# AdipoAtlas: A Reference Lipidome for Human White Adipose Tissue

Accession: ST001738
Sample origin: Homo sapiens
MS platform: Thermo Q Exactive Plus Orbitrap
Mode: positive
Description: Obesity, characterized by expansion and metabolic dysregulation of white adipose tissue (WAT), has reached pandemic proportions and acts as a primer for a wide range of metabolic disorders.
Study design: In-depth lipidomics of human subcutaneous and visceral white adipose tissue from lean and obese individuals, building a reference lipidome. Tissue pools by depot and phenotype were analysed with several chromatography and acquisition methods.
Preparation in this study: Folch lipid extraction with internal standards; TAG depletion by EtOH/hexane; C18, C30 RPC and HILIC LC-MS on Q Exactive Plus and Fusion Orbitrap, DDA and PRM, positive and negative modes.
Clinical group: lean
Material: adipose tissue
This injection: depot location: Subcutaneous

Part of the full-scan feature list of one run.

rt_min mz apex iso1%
11.52 141.000 3.2e6 -
11.52 214.085 1.1e6 -
11.52 356.909 6.1e5 -
11.55 802.552 1.6e6 86
11.55 803.555 6.1e5 -
11.59 141.000 3.5e6 -
11.61 146.980 4.7e6 -
11.61 780.539 1.4e6 47
11.62 220.934 1.1e6 -
11.63 781.040 1.2e6 -
11.64 214.095 8.5e5 -
11.64 158.964 6.5e5 -
11.65 549.409 1.4e6 40
11.65 223.096 7.7e5 -
11.66 102.092 3.6e6 -
11.66 149.023 1.6e6 -
11.66 114.092 1.2e6 -
11.66 759.529 5.8e5 -
11.66 495.376 4.9e5 61
11.67 159.011 1.1e6 -
11.69 103.956 1.5e6 -
11.69 441.297 8.1e5 -
11.69 336.326 7.0e5 -
11.70 758.526 1.5e6 -
11.74 391.288 5.3e5 -
11.75 759.027 1.2e6 22
11.75 298.310 1.0e6 -
11.75 502.344 8.1e5 41
11.77 103.956 1.3e6 -
11.77 159.030 8.3e5 -
11.78 141.000 3.6e6 -
11.79 312.326 2.1e6 24
11.80 736.512 1.3e6 74
11.81 410.318 5.3e5 -
11.81 223.133 7.6e5 18
11.82 149.023 1.4e6 -
11.82 114.092 1.2e6 -
11.83 118.065 2.2e6 -
11.83 159.011 1.2e6 -
11.83 467.369 1.1e6 13
